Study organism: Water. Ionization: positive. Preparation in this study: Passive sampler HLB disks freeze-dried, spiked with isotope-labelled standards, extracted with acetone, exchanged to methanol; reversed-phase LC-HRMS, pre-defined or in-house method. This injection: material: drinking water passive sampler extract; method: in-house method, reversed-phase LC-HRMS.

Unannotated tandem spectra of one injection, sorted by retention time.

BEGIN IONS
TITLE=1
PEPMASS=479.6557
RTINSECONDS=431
201.135 10
202.142 9
203.151 7
204.158 100
204.217 4
204.237 4
205.162 15
247.167 25
248.169 4
END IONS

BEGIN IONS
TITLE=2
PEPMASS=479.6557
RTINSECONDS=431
77.039 3
86.059 4
91.054 4
105.069 4
112.895 4
159.104 4
173.119 9
174.126 8
176.140 4
186.119 12
187.125 18
188.129 7
199.124 5
200.131 9
201.135 22
202.147 46
203.151 30
204.158 100
204.217 3
204.237 4
205.162 15
247.162 8
END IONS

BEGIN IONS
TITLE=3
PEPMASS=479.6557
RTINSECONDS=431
201.135 10
202.142 9
203.151 8
204.158 100
204.217 4
204.237 4
205.162 15
247.167 25
248.169 4
END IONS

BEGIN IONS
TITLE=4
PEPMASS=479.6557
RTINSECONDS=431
77.036 4
86.059 6
91.054 6
105.069 4
112.895 4
119.085 4
159.104 3
173.119 9
174.126 8
176.140 4
179.118 4
186.119 12
187.125 16
188.129 7
199.124 6
200.131 10
201.135 23
202.147 47
203.151 30
204.158 100
205.162 14
247.167 8
END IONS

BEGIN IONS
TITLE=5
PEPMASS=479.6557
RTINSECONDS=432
201.135 10
202.142 9
203.151 9
204.158 100
204.217 4
204.237 4
205.162 15
247.167 23
248.169 4
END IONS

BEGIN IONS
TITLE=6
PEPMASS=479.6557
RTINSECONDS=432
77.039 6
79.053 4
86.059 7
91.054 8
93.068 5
105.069 5
112.895 6
119.085 5
173.119 9
174.126 8
179.118 5
186.119 13
187.125 18
188.129 7
199.124 6
200.131 10
201.135 22
202.147 48
203.151 32
204.158 100
205.162 14
247.162 7
END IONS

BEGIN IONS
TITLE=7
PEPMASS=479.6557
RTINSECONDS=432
201.135 9
202.142 8
203.151 9
204.158 100
204.217 3
204.237 4
205.162 14
247.167 21
248.169 3
END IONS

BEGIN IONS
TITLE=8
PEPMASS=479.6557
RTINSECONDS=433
201.135 10
202.142 8
203.151 11
204.158 100
205.162 15
247.167 21
248.169 3
END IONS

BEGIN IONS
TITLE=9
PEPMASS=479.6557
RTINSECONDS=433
91.054 4
93.068 4
99.043 3
105.069 4
107.085 4
112.895 3
115.055 3
119.085 4
121.052 4
121.101 4
128.061 4
133.099 3
135.082 3
145.101 4
159.117 3
201.135 12
202.142 8
203.151 10
204.158 100
205.162 16
247.167 23
248.169 4
END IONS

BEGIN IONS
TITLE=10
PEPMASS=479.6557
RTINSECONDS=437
79.053 38
81.070 37
91.054 57
93.068 50
105.069 61
107.085 45
112.895 45
115.055 43
119.085 58
121.048 56
121.063 49
123.081 39
128.061 52
131.084 35
133.099 44
135.082 38
145.101 44
161.095 40
191.072 39
194.096 62
204.158 100
247.167 40
END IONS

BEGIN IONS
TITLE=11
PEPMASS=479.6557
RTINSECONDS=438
91.054 65
93.068 62
105.069 64
107.085 50
109.063 40
112.895 52
115.055 55
119.085 60
121.052 54
121.063 50
121.101 42
123.081 48
128.061 64
129.068 38
131.084 40
133.099 47
145.101 49
159.117 39
161.095 37
187.111 38
194.096 52
204.158 100
END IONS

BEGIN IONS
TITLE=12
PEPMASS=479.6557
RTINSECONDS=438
79.053 50
91.054 93
93.068 83
95.084 59
105.069 80
107.085 57
112.895 68
115.055 68
119.085 77
121.052 71
121.063 61
121.101 62
123.081 55
128.061 69
131.084 53
133.099 54
135.082 48
137.095 50
145.101 56
149.094 48
159.117 59
204.158 100
END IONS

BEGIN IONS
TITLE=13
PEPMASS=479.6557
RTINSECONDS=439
79.053 54
91.054 100
93.068 89
95.084 58
99.043 55
105.069 89
107.085 65
109.063 54
112.895 75
115.055 58
119.085 80
121.052 88
121.063 68
121.101 56
123.081 59
128.061 90
133.099 68
145.101 76
159.117 53
161.095 62
173.097 53
204.158 95
END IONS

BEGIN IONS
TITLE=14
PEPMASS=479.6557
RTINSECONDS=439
79.053 61
91.054 100
93.068 71
95.084 52
105.069 75
107.085 64
109.066 54
112.895 65
115.055 83
119.085 82
121.052 91
121.063 84
121.101 66
123.081 69
128.061 85
133.099 53
135.045 60
145.101 69
159.117 61
161.095 61
173.097 53
204.158 77
END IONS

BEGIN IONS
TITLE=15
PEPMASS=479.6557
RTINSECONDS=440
91.054 100
93.068 73
94.038 54
95.084 57
99.043 56
105.069 85
107.085 55
109.063 58
112.895 58
115.055 63
119.085 78
121.052 72
121.063 66
121.101 74
123.081 63
128.061 78
133.099 71
145.101 81
157.099 52
161.095 56
189.127 54
204.158 67
END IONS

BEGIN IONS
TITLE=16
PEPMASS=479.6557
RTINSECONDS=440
79.053 53
81.070 57
91.054 100
93.068 84
97.064 53
99.043 57
105.069 93
107.085 71
112.895 74
115.055 73
119.085 99
121.052 77
121.063 67
121.101 62
123.081 67
128.061 87
133.099 69
135.045 54
145.101 75
159.117 65
161.095 68
204.158 68
END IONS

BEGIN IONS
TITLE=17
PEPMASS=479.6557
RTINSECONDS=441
79.053 61
91.054 100
93.068 63
95.084 75
105.069 78
107.085 66
112.895 78
115.055 88
119.085 76
121.052 68
121.063 67
121.101 57
123.081 82
128.061 75
133.099 70
145.101 63
147.115 54
149.094 54
159.117 62
173.097 53
187.111 57
204.158 52
END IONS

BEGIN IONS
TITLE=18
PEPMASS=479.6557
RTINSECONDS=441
77.039 48
79.053 48
91.054 100
93.068 88
105.069 80
107.085 68
112.895 65
115.055 53
119.085 78
121.052 75
121.063 69
121.101 56
123.081 78
128.061 70
131.084 61
133.099 74
145.101 60
149.094 51
159.117 49
161.095 51
175.109 47
189.127 46
END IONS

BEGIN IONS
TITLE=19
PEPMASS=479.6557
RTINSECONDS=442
91.054 100
93.068 67
95.084 51
105.069 77
107.085 51
109.063 46
112.895 53
115.055 71
119.085 75
121.052 77
121.063 59
121.101 55
123.081 74
128.061 79
133.099 62
135.082 53
145.101 61
149.094 47
157.099 46
159.117 48
161.095 55
419.148 45
END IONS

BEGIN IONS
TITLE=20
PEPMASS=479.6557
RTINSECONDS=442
79.053 41
91.054 100
93.068 63
99.043 44
105.069 64
107.085 56
112.895 59
115.055 58
119.085 56
121.052 46
121.063 52
121.101 51
123.081 53
128.061 62
131.084 47
133.099 44
135.082 47
145.101 58
149.098 38
159.117 46
161.095 49
173.097 38
END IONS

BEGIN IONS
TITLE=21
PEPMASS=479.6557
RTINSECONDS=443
79.053 57
91.054 100
93.068 80
95.084 60
98.061 55
105.069 90
107.085 61
109.063 56
112.895 66
115.055 74
119.085 77
121.052 89
121.063 72
121.101 51
123.081 89
128.061 75
133.099 61
145.101 80
157.099 58
159.117 55
173.097 52
173.133 55
END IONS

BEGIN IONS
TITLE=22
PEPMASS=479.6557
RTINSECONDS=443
79.053 56
91.054 100
93.068 81
95.084 56
98.061 73
105.069 76
107.085 68
112.895 69
115.055 81
119.085 75
121.052 90
121.063 87
121.101 62
123.081 82
128.061 75
131.084 67
133.099 57
135.045 54
145.101 94
157.099 61
159.117 61
161.095 59
END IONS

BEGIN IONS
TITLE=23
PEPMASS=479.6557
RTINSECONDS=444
91.054 100
93.068 69
95.084 63
98.061 71
99.043 63
105.069 90
107.085 62
109.063 60
112.895 59
115.055 83
119.085 87
121.052 72
121.063 63
121.101 72
123.081 91
128.061 84
133.099 73
145.101 91
159.117 54
161.095 65
173.133 58
419.148 57
END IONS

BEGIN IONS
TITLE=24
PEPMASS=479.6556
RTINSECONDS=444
81.070 46
91.054 100
93.068 61
95.084 64
98.061 64
105.069 66
107.085 76
112.895 68
115.055 71
119.085 62
121.052 75
121.063 59
121.101 53
123.081 75
128.061 54
131.084 56
133.099 58
145.101 86
146.023 71
159.117 51
161.095 51
175.109 51
END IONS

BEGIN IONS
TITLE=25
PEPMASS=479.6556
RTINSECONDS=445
79.053 56
91.054 100
93.068 73
98.061 56
99.043 50
105.069 77
107.085 64
109.063 56
112.895 66
115.055 67
119.085 76
121.052 65
121.063 63
121.101 58
123.081 56
128.061 65
133.099 54
145.101 75
146.023 76
159.117 48
161.095 53
405.169 51
END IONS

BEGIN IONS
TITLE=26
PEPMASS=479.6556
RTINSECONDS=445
79.053 48
91.054 82
93.068 71
99.043 54
105.069 77
107.085 59
109.063 53
112.895 56
115.055 65
119.085 78
121.052 71
121.063 51
123.081 66
128.061 60
133.099 57
135.082 50
145.101 62
146.023 100
159.117 49
161.095 54
177.092 49
471.234 50
END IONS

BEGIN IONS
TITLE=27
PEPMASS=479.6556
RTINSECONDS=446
91.054 67
93.068 61
95.084 48
105.069 60
107.085 58
112.895 52
115.055 52
119.085 58
121.052 59
121.063 52
123.081 60
128.061 54
131.084 39
133.099 39
135.082 41
145.101 50
146.023 100
157.099 46
171.118 39
173.097 39
175.114 40
471.234 40
END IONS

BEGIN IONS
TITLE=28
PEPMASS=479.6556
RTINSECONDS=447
79.053 43
91.054 77
93.068 61
95.084 45
105.069 62
107.085 44
115.055 54
119.085 69
121.052 61
121.063 48
123.081 55
128.061 62
131.084 46
133.099 56
135.082 49
145.101 61
146.023 100
161.095 42
173.097 57
175.114 44
181.062 46
471.234 44
END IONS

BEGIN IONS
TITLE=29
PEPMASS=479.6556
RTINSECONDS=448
91.054 91
93.068 77
95.084 61
99.043 63
105.069 87
107.085 73
112.895 65
115.055 72
119.085 81
121.052 76
121.063 69
123.081 80
128.061 68
133.099 72
145.101 73
146.023 100
159.117 62
161.095 64
173.097 83
179.118 64
181.062 99
471.234 62
END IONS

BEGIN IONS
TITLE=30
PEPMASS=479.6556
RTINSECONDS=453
79.053 45
91.054 100
93.068 68
95.084 46
105.069 83
107.085 59
109.063 52
112.895 67
115.055 66
119.085 83
121.052 78
121.063 58
121.101 50
123.081 67
128.061 72
133.099 56
135.082 47
145.101 70
159.117 53
161.095 45
173.097 50
181.062 81
END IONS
